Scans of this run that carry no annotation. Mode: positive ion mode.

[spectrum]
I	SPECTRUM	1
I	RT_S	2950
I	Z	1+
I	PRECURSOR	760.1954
peak;M/Z;Rel. Int.
1;183.9935;50
2;266.9365;13
3;281.0144;7
4;340.9537;10
5;355.0458;89
6;371.0701;100
7;429.0859;33
8;445.0482;43
9;700.5144;9
10;701.5267;7

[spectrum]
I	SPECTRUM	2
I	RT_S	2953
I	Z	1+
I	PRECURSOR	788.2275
peak;M/Z;Rel. Int.
1;120.9656;16
2;164.0075;22
3;184.0723;100
4;185.0765;4
5;624.5046;13
6;625.5079;3
7;645.4776;4
8;646.4858;49
9;647.4891;13
10;744.4617;5

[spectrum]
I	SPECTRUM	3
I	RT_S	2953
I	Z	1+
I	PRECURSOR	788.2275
peak;M/Z;Rel. Int.
1;183.9758;25
2;603.5610;71
3;646.5303;64
4;647.5587;32
5;664.5775;8
6;728.5540;16
7;729.4933;10
8;743.5215;7
9;744.5166;100
10;745.4985;27

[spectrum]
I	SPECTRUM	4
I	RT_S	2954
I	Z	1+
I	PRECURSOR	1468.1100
peak;M/Z;Rel. Int.
1;98.9837;2
2;104.1066;1
3;124.9993;5
4;184.0724;100
5;185.0760;22
6;186.0768;11
7;187.0802;1
8;198.0877;2
9;733.5530;1
10;734.5565;1

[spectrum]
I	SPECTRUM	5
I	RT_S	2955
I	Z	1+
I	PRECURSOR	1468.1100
peak;M/Z;Rel. Int.
1;732.6591;25
2;733.6460;72
3;734.6532;100
4;735.6599;72
5;736.6272;24
6;747.6768;8
7;748.6730;14
8;749.7362;11
9;917.7322;7
10;1409.2965;6

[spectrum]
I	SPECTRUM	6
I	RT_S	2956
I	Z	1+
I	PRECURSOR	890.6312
peak;M/Z;Rel. Int.
1;705.6917;82
2;707.6768;53
3;728.6832;19
4;733.5394;13
5;754.7285;100
6;814.1783;12
7;832.8326;40
8;854.5496;14
9;872.7505;33
10;873.6458;17

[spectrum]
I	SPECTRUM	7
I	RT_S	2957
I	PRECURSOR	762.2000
peak;M/Z;Rel. Int.
1;183.9628;100
2;354.9984;29
3;357.0128;28
4;371.0541;38
5;372.0900;23
6;373.0827;35
7;447.1212;26
8;577.5472;31
9;702.4274;33
10;744.5906;41

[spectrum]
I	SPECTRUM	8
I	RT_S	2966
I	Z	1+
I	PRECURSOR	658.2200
peak;M/Z;Rel. Int.
1;163.0596;5
2;181.0698;2
3;223.0620;3
4;225.0438;2
5;237.0780;100
6;238.0786;29
7;239.0745;41
8;311.0962;4
9;312.0970;2
10;313.0944;3

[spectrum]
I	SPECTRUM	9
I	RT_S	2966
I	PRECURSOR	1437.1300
peak;M/Z;Rel. Int.
1;704.6890;3
2;705.6322;64
3;732.6157;88
4;733.6647;7
5;734.5891;3
6;746.7473;6
7;915.6511;100
8;916.7278;6
9;917.6943;2
10;1378.1549;3

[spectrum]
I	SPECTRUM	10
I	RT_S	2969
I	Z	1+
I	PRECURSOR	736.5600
peak;M/Z;Rel. Int.
1;104.1062;1
2;124.9994;2
3;184.0722;100
4;185.0759;32
5;186.0767;37
6;187.0798;6
7;731.5027;1

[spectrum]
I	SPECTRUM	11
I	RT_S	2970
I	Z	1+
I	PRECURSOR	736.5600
peak;M/Z;Rel. Int.
1;183.9741;100
2;184.9581;44
3;186.0042;50
4;187.0065;12
5;187.9529;3
6;479.3992;1
7;497.4625;1
8;500.4910;1
9;677.4698;3
10;718.5067;2

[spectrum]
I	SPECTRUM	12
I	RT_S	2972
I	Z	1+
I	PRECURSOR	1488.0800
peak;M/Z;Rel. Int.
1;706.5936;75
2;720.4858;11
3;754.5723;18
4;755.5963;34
5;756.5851;26
6;782.6078;100
7;783.6226;16
8;796.6542;13
9;965.6687;17
10;966.7023;16

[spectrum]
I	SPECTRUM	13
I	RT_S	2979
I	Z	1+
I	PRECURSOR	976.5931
peak;M/Z;Rel. Int.
1;354.2183;23
2;552.2679;20
3;567.2787;22
4;648.7648;21
5;692.4668;20
6;705.6261;26
7;790.8690;24
8;794.7162;46
9;958.8518;100
10;960.9901;22

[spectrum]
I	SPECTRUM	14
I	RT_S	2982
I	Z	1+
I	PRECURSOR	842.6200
peak;M/Z;Rel. Int.
1;184.0090;6
2;655.6356;10
3;656.6205;17
4;657.6224;96
5;658.5760;3
6;701.5234;3
7;782.3718;3
8;783.6252;22
9;784.6450;100
10;824.7346;10

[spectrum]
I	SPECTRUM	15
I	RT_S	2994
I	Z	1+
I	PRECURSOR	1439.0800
peak;M/Z;Rel. Int.
1;706.5546;84
2;707.6237;78
3;720.5552;11
4;721.6472;12
5;732.6221;93
6;733.6019;100
7;746.6111;14
8;747.6913;12
9;915.6340;9
10;916.6882;16

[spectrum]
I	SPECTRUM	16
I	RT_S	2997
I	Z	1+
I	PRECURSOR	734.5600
peak;M/Z;Rel. Int.
1;184.0677;100
2;185.0413;27
3;186.0440;11
4;497.3666;1
5;498.4735;1

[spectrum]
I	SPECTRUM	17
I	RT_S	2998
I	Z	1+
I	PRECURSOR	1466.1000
peak;M/Z;Rel. Int.
1;732.6461;64
2;733.6407;100
3;734.6299;58
4;746.6392;9
5;747.6194;15
6;748.6687;10
7;915.7714;3
8;916.7227;6
9;917.7676;5
10;1407.1854;6

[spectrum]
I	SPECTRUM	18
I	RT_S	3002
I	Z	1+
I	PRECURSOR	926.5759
peak;M/Z;Rel. Int.
1;625.6794;21
2;667.3541;26
3;780.3605;28
4;785.5599;33
5;794.6829;23
6;806.6608;27
7;829.7772;24
8;866.7251;43
9;892.6207;24
10;908.6389;100

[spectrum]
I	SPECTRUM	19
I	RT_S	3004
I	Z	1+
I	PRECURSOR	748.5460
peak;M/Z;Rel. Int.
1;184.0205;47
2;359.3061;2
3;361.2740;23
4;388.2453;100
5;388.8667;6
6;390.2848;11
7;607.5829;5
8;688.5596;10
9;689.5676;8
10;730.5923;36

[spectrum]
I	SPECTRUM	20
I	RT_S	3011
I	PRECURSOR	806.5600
peak;M/Z;Rel. Int.
1;184.0150;68
2;550.5184;1
3;621.7375;3
4;622.5823;14
5;623.5474;6
6;745.6776;11
7;746.5726;100
8;747.5679;38
9;788.6860;2

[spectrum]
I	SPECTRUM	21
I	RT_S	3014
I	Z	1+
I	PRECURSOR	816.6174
peak;M/Z;Rel. Int.
1;184.1144;12
2;629.6877;4
3;630.6463;6
4;631.6566;51
5;675.6306;100
6;756.7115;3
7;757.6113;3
8;758.6864;51
9;797.6760;3
10;798.7413;10

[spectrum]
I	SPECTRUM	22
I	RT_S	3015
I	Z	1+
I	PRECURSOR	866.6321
peak;M/Z;Rel. Int.
1;184.1352;9
2;681.0107;8
3;681.7139;100
4;725.7756;14
5;781.7552;14
6;784.6278;17
7;806.6678;13
8;807.7073;15
9;808.7177;37
10;848.7899;30

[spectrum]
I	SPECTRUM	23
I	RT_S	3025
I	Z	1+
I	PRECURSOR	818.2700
peak;M/Z;Rel. Int.
1;280.9961;37
2;355.1555;24
3;371.0712;23
4;429.0649;57
5;445.1193;20
6;503.1293;100
7;676.6339;28
8;677.6432;17
9;741.2112;43
10;755.3120;27

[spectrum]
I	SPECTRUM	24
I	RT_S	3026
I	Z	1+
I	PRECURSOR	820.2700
peak;M/Z;Rel. Int.
1;184.0085;31
2;280.9864;42
3;430.1370;30
4;431.0575;43
5;503.2349;45
6;504.1263;47
7;505.0778;100
8;743.2032;76
9;757.1455;57
10;761.4696;94

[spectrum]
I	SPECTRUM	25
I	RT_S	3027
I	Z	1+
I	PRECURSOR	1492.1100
peak;M/Z;Rel. Int.
1;732.6700;65
2;733.6354;96
3;734.6340;56
4;747.6309;11
5;758.6478;67
6;759.6621;100
7;760.6334;61
8;773.7371;14
9;774.7120;10
10;1433.2068;14

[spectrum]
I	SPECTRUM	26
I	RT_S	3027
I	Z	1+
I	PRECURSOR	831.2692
peak;M/Z;Rel. Int.
1;146.9811;67
2;184.0723;34
3;339.2885;6
4;489.2387;4
5;625.5149;16
6;626.5211;7
7;647.4969;100
8;648.5018;48
9;771.4907;13
10;772.4923;6

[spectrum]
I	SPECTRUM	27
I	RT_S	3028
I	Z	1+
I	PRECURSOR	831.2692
peak;M/Z;Rel. Int.
1;184.0116;2
2;647.5723;15
3;648.5430;8
4;771.5232;100
5;772.5333;46
6;812.6973;2

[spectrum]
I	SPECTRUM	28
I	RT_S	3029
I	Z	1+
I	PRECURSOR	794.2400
peak;M/Z;Rel. Int.
1;104.1079;2
2;184.0723;100
3;185.0761;12
4;186.0772;3
5;237.0782;4
6;343.0150;2
7;355.0679;3
8;357.0649;6
9;361.0218;3
10;606.9414;2

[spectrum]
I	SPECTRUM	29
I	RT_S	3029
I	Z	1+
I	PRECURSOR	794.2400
peak;M/Z;Rel. Int.
1;184.0198;15
2;431.1149;26
3;433.1413;13
4;505.1500;34
5;506.1450;22
6;507.1446;36
7;652.6210;44
8;653.6677;34
9;745.0804;100
10;759.3578;42

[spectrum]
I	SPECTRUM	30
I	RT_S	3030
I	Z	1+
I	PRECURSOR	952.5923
peak;M/Z;Rel. Int.
1;571.6950;20
2;672.3757;31
3;699.9906;28
4;708.8739;25
5;775.8921;21
6;834.1464;29
7;874.7416;56
8;878.7228;20
9;893.7670;25
10;934.8885;100

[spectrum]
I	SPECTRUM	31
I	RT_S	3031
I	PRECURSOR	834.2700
peak;M/Z;Rel. Int.
1;184.0466;100
2;184.9999;7
3;389.3560;5
4;446.3130;8
5;649.6008;43
6;747.6213;9
7;773.6315;10
8;774.6252;28
9;775.6332;9
10;816.6312;16

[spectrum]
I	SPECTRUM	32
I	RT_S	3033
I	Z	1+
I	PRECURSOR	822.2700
peak;M/Z;Rel. Int.
1;184.0240;70
2;283.1247;46
3;505.2606;64
4;506.2394;65
5;507.2648;73
6;745.2736;100
7;759.3032;64
8;762.6128;92
9;763.5782;56
10;804.6630;58

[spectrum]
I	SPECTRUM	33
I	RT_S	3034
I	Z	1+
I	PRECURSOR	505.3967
peak;M/Z;Rel. Int.
1;281.1358;71
2;282.1476;33
3;283.0982;100
4;343.2057;13
5;384.7308;15
6;417.1472;44
7;460.4245;29
8;486.8385;14
9;487.5089;95
10;488.4311;21

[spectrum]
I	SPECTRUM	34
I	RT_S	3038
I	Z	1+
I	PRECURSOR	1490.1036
peak;M/Z;Rel. Int.
1;732.6312;89
2;733.3643;3
3;746.6528;13
4;758.6600;100
5;759.5972;2
6;772.6785;15
7;843.7405;1
8;915.7843;5
9;941.7235;6
10;1431.2111;5

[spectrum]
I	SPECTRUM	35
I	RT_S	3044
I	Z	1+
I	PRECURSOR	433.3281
peak;M/Z;Rel. Int.
1;85.1184;26
2;127.0839;51
3;141.0883;64
4;148.9867;19
5;275.0909;100
6;289.1038;87
7;293.1939;30
8;307.2085;24
9;320.9599;35
10;323.0038;32

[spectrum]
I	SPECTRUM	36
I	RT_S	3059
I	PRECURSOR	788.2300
peak;M/Z;Rel. Int.
1;120.9656;17
2;164.0074;43
3;184.0723;83
4;185.0760;6
5;186.0765;4
6;339.2876;6
7;603.5309;15
8;625.5151;20
9;647.4973;100
10;745.4736;25

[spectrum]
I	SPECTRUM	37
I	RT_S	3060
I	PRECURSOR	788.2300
peak;M/Z;Rel. Int.
1;184.0281;16
2;185.0623;3
3;355.1306;4
4;371.1431;5
5;603.6520;20
6;646.6554;3
7;647.5991;100
8;665.6509;6
9;745.5963;100
10;770.6802;3

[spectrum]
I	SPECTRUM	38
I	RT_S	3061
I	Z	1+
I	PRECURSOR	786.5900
peak;M/Z;Rel. Int.
1;184.0407;100
2;184.9979;26
3;186.0440;10
4;504.4508;2
5;601.6880;2
6;645.5833;9
7;726.8651;2
8;727.5939;5
9;743.5634;11
10;768.4888;4

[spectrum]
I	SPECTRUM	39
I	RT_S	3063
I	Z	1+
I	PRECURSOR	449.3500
peak;M/Z;Rel. Int.
1;85.1185;21
2;141.0276;60
3;142.0799;51
4;143.0835;11
5;289.1071;35
6;290.1483;76
7;291.1299;100
8;308.1787;28
9;309.2728;28
10;431.3648;38

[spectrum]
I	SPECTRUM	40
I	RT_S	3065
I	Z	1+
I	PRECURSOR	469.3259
peak;M/Z;Rel. Int.
1;329.1673;100
2;330.2213;11
3;406.2841;7
4;409.3736;8
5;411.3325;17
6;423.4884;14
7;424.3911;39
8;433.4959;8
9;451.3988;78
10;452.3663;28

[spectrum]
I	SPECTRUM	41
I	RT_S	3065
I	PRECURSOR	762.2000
peak;M/Z;Rel. Int.
1;124.9987;1
2;164.0076;3
3;184.0722;100
4;185.0758;31
5;186.0765;26
6;187.0804;3
7;223.0622;2
8;355.0685;3
9;357.0662;3
10;621.4822;5

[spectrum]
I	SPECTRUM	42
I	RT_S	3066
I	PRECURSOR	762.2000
peak;M/Z;Rel. Int.
1;183.9801;100
2;185.0018;34
3;186.0255;28
4;355.0183;29
5;356.0252;24
6;357.0829;34
7;371.0709;43
8;372.1492;27
9;373.0900;40
10;447.1201;25

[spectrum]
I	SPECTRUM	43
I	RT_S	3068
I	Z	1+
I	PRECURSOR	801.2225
peak;M/Z;Rel. Int.
1;184.0192;100
2;414.3630;35
3;659.6486;54
4;660.6915;37
5;741.6348;56
6;742.6661;85
7;743.6152;38
8;757.4760;32
9;782.6866;79
10;783.7273;68

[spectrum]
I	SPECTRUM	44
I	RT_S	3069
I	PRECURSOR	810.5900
peak;M/Z;Rel. Int.
1;183.9771;100
2;184.9919;20
3;185.9741;5
4;482.4468;2
5;528.2443;1
6;625.5498;2
7;750.6532;2
8;751.6406;3
9;792.5366;1

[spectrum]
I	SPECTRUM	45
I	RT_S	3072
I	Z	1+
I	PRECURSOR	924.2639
peak;M/Z;Rel. Int.
1;248.9507;9
2;355.1609;27
3;371.1569;8
4;429.1018;60
5;503.1848;11
6;610.3881;8
7;865.6912;12
8;888.6920;12
9;889.3197;100
10;906.8350;13

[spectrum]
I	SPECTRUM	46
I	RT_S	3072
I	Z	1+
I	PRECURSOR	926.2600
peak;M/Z;Rel. Int.
1;355.2154;8
2;357.1167;10
3;373.0803;8
4;430.1814;10
5;431.1346;20
6;445.2675;7
7;780.7170;7
8;852.0068;7
9;890.2480;20
10;891.3352;100

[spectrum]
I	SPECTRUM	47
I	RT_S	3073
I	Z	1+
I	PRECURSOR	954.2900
peak;M/Z;Rel. Int.
1;355.1156;100
2;356.1220;50
3;357.1682;31
4;371.1824;19
5;373.2070;22
6;429.1214;65
7;430.1398;36
8;431.1672;83
9;447.1940;28
10;891.3821;52

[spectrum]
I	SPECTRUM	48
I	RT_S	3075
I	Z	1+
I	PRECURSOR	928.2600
peak;M/Z;Rel. Int.
1;327.1046;11
2;356.2170;10
3;357.1374;12
4;446.2726;10
5;447.1959;15
6;507.1948;10
7;826.6222;11
8;840.1361;15
9;893.2156;100
10;909.9218;22

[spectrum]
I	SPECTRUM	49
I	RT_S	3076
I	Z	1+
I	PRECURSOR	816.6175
peak;M/Z;Rel. Int.
1;184.0072;22
2;629.6909;7
3;630.6628;6
4;631.6128;100
5;674.9069;6
6;675.5862;69
7;756.6216;5
8;757.4919;6
9;758.6573;87
10;798.5576;17

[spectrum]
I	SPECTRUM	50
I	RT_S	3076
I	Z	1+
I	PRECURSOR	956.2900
peak;M/Z;Rel. Int.
1;355.1774;77
2;357.0292;83
3;358.0882;51
4;429.2050;57
5;430.2183;82
6;431.2677;95
7;432.1282;47
8;433.2003;62
9;446.0884;51
10;893.3011;100

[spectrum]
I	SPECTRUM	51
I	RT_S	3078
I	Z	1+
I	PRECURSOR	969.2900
peak;M/Z;Rel. Int.
1;589.6869;24
2;605.8279;16
3;662.7689;22
4;666.8749;100
5;673.1970;39
6;683.6349;9
7;727.4314;21
8;811.7727;46
9;925.1223;42

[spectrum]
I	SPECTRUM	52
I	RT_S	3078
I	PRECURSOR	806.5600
peak;M/Z;Rel. Int.
1;183.9950;32
2;621.6764;2
3;622.6099;3
4;623.5612;19
5;745.5336;1
6;746.6646;19
7;747.5411;100
8;748.5248;11
9;788.5792;2

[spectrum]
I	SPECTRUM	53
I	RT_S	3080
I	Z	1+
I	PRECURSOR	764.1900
peak;M/Z;Rel. Int.
1;120.9656;41
2;164.0074;60
3;184.0723;100
4;185.0760;14
5;186.0767;14
6;355.0683;5
7;357.0660;9
8;601.5159;42
9;622.4837;12
10;623.4979;74

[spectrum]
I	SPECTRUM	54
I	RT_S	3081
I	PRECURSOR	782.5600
peak;M/Z;Rel. Int.
1;184.0214;100
2;496.4081;2
3;526.4760;1
4;598.5895;5
5;599.5802;3
6;641.6409;2
7;721.6156;4
8;722.5349;36
9;723.5415;15

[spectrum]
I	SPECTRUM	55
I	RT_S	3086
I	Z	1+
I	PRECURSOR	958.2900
peak;M/Z;Rel. Int.
1;297.0215;19
2;345.0610;26
3;356.0304;23
4;357.0352;41
5;358.2770;33
6;373.1304;24
7;431.0450;82
8;432.1177;23
9;433.0267;53
10;895.2732;100

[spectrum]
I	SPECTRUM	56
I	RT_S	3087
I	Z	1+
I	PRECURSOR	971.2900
peak;M/Z;Rel. Int.
1;431.2081;85
2;473.4425;37
3;476.4801;45
4;717.9630;46
5;822.3923;63
6;857.9764;42
7;935.7198;73
8;953.1189;50
9;954.0436;100
10;962.2518;61

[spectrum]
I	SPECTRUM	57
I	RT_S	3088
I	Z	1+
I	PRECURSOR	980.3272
peak;M/Z;Rel. Int.
1;267.0067;60
2;281.1255;100
3;430.2833;93
4;662.6129;58
5;751.5197;56
6;864.9808;66
7;883.1128;52
8;883.8478;55
9;922.2562;66
10;963.7589;75

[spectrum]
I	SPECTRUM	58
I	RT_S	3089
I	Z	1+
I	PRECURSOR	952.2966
peak;M/Z;Rel. Int.
1;266.9728;6
2;281.0739;12
3;341.0222;19
4;355.0536;54
5;371.0318;34
6;429.0987;100
7;445.2309;23
8;503.1823;8
9;519.1237;9
10;889.3430;35

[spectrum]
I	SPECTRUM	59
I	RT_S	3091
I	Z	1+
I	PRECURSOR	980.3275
peak;M/Z;Rel. Int.
1;281.0215;64
2;354.9478;63
3;429.1735;68
4;503.1560;100
5;772.0493;65
6;786.5116;70
7;944.0118;49
8;961.9690;92
9;962.6941;94
10;963.4147;59

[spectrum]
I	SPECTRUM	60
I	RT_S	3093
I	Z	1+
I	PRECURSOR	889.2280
peak;M/Z;Rel. Int.
1;703.8265;37
2;704.7483;64
3;804.6903;36
4;806.6927;94
5;807.6680;100
6;828.6466;82
7;829.5850;92
8;830.6565;62
9;870.7095;82
10;871.7228;52

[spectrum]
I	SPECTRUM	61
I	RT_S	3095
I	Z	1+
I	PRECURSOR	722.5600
peak;M/Z;Rel. Int.
1;124.9992;4
2;184.0724;100
3;185.0760;25
4;186.0767;11

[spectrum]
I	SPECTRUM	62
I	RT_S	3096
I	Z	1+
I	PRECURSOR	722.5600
peak;M/Z;Rel. Int.
1;184.0574;100
2;185.0219;30
3;185.9967;12
4;362.2952;8
5;364.2920;6
6;598.5592;14
7;624.6963;2
8;677.5791;2
9;704.5841;3
10;705.6440;2

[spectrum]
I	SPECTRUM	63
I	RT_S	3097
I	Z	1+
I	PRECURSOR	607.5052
peak;M/Z;Rel. Int.
1;261.2495;5
2;265.2892;4
3;267.3119;7
4;277.2599;4
5;279.2693;100
6;291.2253;4
7;309.2208;6
8;551.4118;30
9;589.5939;20
10;590.6077;5

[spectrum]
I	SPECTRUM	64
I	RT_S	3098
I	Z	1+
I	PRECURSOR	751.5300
peak;M/Z;Rel. Int.
1;364.2650;60
2;365.2462;100
3;366.2426;91
4;367.2672;36
5;385.2746;14
6;386.2794;35
7;387.2550;43
8;388.2495;30
9;610.5675;6
10;733.5897;42

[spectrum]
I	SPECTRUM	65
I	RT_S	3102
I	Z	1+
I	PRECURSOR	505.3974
peak;M/Z;Rel. Int.
1;281.0933;29
2;283.0439;34
3;407.4266;16
4;417.1444;17
5;447.4639;17
6;459.3417;19
7;460.3964;100
8;487.4272;99
9;488.3387;44
10;489.2206;25

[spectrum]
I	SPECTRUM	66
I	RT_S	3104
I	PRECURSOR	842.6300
peak;M/Z;Rel. Int.
1;544.3961;5
2;655.7090;9
3;656.6487;14
4;657.5933;100
5;658.2709;5
6;659.5670;4
7;701.5640;21
8;783.5682;25
9;784.6466;47
10;824.6719;8

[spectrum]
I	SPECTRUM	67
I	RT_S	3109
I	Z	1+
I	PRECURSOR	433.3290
peak;M/Z;Rel. Int.
1;85.0999;31
2;127.0262;51
3;141.0429;66
4;148.9497;16
5;275.0888;100
6;289.1087;94
7;293.1895;27
8;307.1538;29
9;320.8891;35
10;322.8848;27

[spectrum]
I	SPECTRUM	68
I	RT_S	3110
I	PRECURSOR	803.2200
peak;M/Z;Rel. Int.
1;184.0523;80
2;382.2595;47
3;618.6718;39
4;677.7275;50
5;679.5281;49
6;743.6671;100
7;744.6088;48
8;759.5789;42
9;784.6522;82
10;785.8291;79

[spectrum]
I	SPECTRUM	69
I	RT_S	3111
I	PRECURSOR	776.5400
peak;M/Z;Rel. Int.
1;184.0427;4
2;385.3258;18
3;386.3123;35
4;387.3152;24
5;390.2946;71
6;391.3081;100
7;392.2785;52
8;635.5927;5
9;757.6799;9
10;758.6438;31

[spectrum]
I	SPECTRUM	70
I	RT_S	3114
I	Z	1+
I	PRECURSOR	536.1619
peak;M/Z;Rel. Int.
1;149.0442;57
2;167.0546;14
3;221.0834;12
4;223.0625;11
5;281.0500;75
6;299.0605;100
7;341.0164;10
8;344.9749;24
9;359.0272;16
10;415.0350;47

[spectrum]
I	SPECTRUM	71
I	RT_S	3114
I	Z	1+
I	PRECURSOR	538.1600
peak;M/Z;Rel. Int.
1;149.0442;84
2;151.0410;23
3;281.0500;61
4;282.0504;27
5;283.0471;66
6;299.0605;82
7;300.0611;37
8;301.0577;100
9;346.9728;29
10;417.0334;77

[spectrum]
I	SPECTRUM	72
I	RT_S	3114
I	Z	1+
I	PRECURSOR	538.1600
peak;M/Z;Rel. Int.
1;281.0469;10
2;282.0377;5
3;283.0465;12
4;504.3429;2
5;505.1513;40
6;520.2885;5
7;521.1928;100

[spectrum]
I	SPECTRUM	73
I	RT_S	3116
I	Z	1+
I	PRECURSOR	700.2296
peak;M/Z;Rel. Int.
1;223.0889;16
2;281.0265;17
3;355.0809;37
4;371.0835;100
5;428.9711;20
6;445.0874;96
7;519.1561;22
8;559.6431;13
9;681.7519;14
10;682.7090;21

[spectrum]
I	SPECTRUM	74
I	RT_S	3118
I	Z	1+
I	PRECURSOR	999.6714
peak;M/Z;Rel. Int.
1;468.3129;6
2;718.4510;27
3;858.7336;6
4;904.1421;7
5;935.2465;7
6;936.6687;100
7;939.9840;9
8;967.7644;23
9;981.2247;8
10;981.8989;16

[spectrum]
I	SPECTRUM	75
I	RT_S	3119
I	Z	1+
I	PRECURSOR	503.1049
peak;M/Z;Rel. Int.
1;149.0441;100
2;167.0546;22
3;221.0831;20
4;281.0498;56
5;299.0603;79
6;326.9641;10
7;341.0159;11
8;344.9746;46
9;359.0270;19
10;415.0344;40

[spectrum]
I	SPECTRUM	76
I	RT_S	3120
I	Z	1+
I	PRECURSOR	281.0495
peak;M/Z;Rel. Int.
1;113.0854;7
2;165.0338;8
3;197.1010;7
4;221.0858;8
5;235.2057;15
6;245.2077;24
7;245.8851;9
8;249.3080;5
9;253.2681;7
10;263.2340;100

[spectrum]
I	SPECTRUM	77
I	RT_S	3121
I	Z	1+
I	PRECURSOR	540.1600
peak;M/Z;Rel. Int.
1;149.0442;69
2;151.0409;52
3;283.0472;70
4;285.0447;29
5;299.0603;33
6;300.0610;24
7;301.0577;100
8;302.0583;33
9;303.0551;41
10;419.0314;61

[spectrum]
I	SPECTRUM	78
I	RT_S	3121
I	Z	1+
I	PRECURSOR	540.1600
peak;M/Z;Rel. Int.
1;281.0778;3
2;282.0692;3
3;283.0441;11
4;284.0449;4
5;285.0148;6
6;506.3808;4
7;507.1626;39
8;507.8829;2
9;523.1142;100
10;523.7479;5

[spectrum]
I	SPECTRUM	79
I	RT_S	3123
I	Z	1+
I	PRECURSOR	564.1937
peak;M/Z;Rel. Int.
1;219.2072;17
2;251.1927;15
3;346.1956;94
4;445.2087;23
5;475.9941;26
6;503.5611;19
7;519.2261;40
8;545.5817;51
9;546.5852;100
10;547.5344;51

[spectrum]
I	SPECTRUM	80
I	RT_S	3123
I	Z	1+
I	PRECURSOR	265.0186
peak;M/Z;Rel. Int.
1;149.1210;8
2;165.1477;5
3;169.1180;7
4;207.1725;7
5;219.2224;16
6;223.1383;11
7;237.1749;11
8;246.2964;6
9;247.1818;100
10;248.1116;13

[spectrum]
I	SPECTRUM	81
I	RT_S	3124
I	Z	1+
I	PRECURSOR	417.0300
peak;M/Z;Rel. Int.
1;283.3214;4
2;327.0103;17
3;327.9873;7
4;328.9295;100
5;347.0027;5
6;354.2802;4
7;371.2924;6
8;399.1515;7
9;400.2621;6
10;401.0448;7

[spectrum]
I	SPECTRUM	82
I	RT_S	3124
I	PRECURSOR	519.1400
peak;M/Z;Rel. Int.
1;149.0441;62
2;167.0544;15
3;221.0832;10
4;223.0640;8
5;281.0498;80
6;299.0603;100
7;341.0161;11
8;344.9749;31
9;359.0266;18
10;415.0347;39

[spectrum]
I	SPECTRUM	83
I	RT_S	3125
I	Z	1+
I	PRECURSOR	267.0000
peak;M/Z;Rel. Int.
1;123.1020;14
2;151.0124;11
3;169.0789;29
4;197.2505;17
5;207.1818;11
6;209.1857;18
7;211.0538;26
8;225.1233;21
9;239.2789;14
10;249.1813;100

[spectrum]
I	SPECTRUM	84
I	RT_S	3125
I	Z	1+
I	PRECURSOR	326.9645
peak;M/Z;Rel. Int.
1;98.9839;5
2;174.9915;1
3;296.9159;1
4;311.9395;2
5;326.9637;100

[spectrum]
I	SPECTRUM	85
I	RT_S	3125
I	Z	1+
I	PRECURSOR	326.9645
peak;M/Z;Rel. Int.
1;127.0605;2
2;174.8894;14
3;196.2203;3
4;250.9720;100
5;253.1834;4
6;271.2171;2
7;282.2807;2
8;308.3034;4
9;309.2348;12
10;310.2962;3

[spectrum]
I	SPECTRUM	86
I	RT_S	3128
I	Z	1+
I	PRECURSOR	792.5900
peak;M/Z;Rel. Int.
1;184.0028;100
2;184.9937;6
3;551.4868;2
4;606.6699;2
5;607.6421;10
6;650.6750;2
7;651.6216;92
8;652.4667;3
9;774.7434;2
10;792.5854;19

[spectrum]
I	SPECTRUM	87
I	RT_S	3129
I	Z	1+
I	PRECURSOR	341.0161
peak;M/Z;Rel. Int.
1;267.2612;13
2;280.2325;15
3;281.2542;33
4;285.3073;27
5;295.2348;14
6;296.3148;13
7;322.2283;19
8;323.3384;63
9;324.9010;100
10;325.9794;60

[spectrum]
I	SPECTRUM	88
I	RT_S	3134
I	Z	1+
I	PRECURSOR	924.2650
peak;M/Z;Rel. Int.
1;429.1673;36
2;478.4331;34
3;608.3025;40
4;679.4757;30
5;768.6259;29
6;787.7910;37
7;864.6461;53
8;888.7181;58
9;889.3984;100
10;906.4486;80

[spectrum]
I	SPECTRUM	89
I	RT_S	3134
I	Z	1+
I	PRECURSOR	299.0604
peak;M/Z;Rel. Int.
1;95.0854;80
2;112.8472;86
3;122.0025;94
4;148.1462;100
5;205.1326;81

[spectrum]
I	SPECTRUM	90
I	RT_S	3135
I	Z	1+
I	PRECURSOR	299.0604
peak;M/Z;Rel. Int.
1;199.0884;30
2;211.1665;9
3;239.1874;14
4;254.2161;17
5;257.1256;9
6;263.2489;35
7;267.2375;26
8;281.1168;100
9;282.0322;17
10;283.0298;20

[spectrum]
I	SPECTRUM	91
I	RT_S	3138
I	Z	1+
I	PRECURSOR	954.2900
peak;M/Z;Rel. Int.
1;283.3172;34
2;355.1808;57
3;356.9713;51
4;429.1899;97
5;431.2136;32
6;612.6907;55
7;630.6151;43
8;795.1979;37
9;891.3037;100
10;936.9713;62

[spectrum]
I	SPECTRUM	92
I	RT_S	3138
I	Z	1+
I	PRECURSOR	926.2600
peak;M/Z;Rel. Int.
1;261.9538;41
2;340.9468;48
3;371.1626;33
4;581.4108;44
5;768.5803;100
6;780.7146;67
7;803.7072;49
8;806.6627;32
9;891.3306;84
10;908.6791;57

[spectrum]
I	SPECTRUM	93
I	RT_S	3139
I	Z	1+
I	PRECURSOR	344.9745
peak;M/Z;Rel. Int.
1;203.1632;13
2;255.2109;16
3;282.3422;11
4;285.1933;12
5;287.1526;11
6;299.1720;38
7;300.2005;33
8;303.1328;25
9;327.2169;100
10;328.3117;26

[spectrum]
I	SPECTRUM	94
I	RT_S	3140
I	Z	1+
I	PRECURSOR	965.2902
peak;M/Z;Rel. Int.
1;527.6664;23
2;628.5203;47
3;783.7786;16
4;823.6843;16
5;876.7585;26
6;883.6890;21
7;905.6813;33
8;906.8499;21
9;947.0665;32
10;947.9762;100

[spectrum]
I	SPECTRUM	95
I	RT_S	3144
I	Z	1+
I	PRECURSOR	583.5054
peak;M/Z;Rel. Int.
1;203.1193;10
2;269.2416;21
3;277.2803;7
4;279.2283;100
5;285.1298;17
6;287.2063;7
7;491.4528;18
8;509.5594;9
9;547.6340;7
10;565.5497;33

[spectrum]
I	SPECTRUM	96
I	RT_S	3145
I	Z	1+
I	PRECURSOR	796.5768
peak;M/Z;Rel. Int.
1;184.0262;100
2;184.8567;4
3;412.2610;3
4;505.3514;3
5;655.6119;20
6;673.5809;8
7;736.6141;2
8;737.5812;7
9;753.5768;76
10;778.6409;3

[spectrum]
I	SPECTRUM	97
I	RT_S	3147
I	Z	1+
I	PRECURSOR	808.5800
peak;M/Z;Rel. Int.
1;184.0432;100
2;496.5587;1
3;552.5105;1
4;623.6602;3
5;624.6530;3
6;625.6516;2
7;747.6735;4
8;748.6091;30
9;749.6130;13
10;790.7629;1

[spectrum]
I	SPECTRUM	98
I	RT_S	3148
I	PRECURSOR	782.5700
peak;M/Z;Rel. Int.
1;184.0311;100
2;598.5559;2
3;599.6364;2
4;641.5822;3
5;659.5634;3
6;721.6024;2
7;722.5876;19
8;723.6516;12
9;724.6204;44
10;764.6438;2

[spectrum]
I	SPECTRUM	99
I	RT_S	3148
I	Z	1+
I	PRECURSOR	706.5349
peak;M/Z;Rel. Int.
1;184.0029;100
2;266.2559;58
3;268.2446;3
4;420.2836;3
5;496.3495;1
6;565.5802;1
7;661.6678;1
8;663.5945;2
9;688.5736;1

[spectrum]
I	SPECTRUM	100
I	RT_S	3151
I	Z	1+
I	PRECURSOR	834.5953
peak;M/Z;Rel. Int.
1;184.0192;100
2;649.5681;19
3;650.6077;5
4;747.5980;4
5;773.6583;3
6;774.5939;31
7;775.5743;12
8;776.5291;3
9;815.7253;2
10;816.6791;4

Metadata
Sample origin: Mus musculus
Acquired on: LTQ Orbitrap Velos
Study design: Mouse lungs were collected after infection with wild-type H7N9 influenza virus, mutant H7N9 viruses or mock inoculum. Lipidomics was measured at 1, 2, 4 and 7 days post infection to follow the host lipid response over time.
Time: 1 days
Method: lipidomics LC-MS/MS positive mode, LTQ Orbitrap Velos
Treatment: mock infection (PBS)
Material: lung
Data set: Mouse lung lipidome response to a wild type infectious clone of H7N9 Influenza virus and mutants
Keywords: omics, lipidomics, H7N9
Accession: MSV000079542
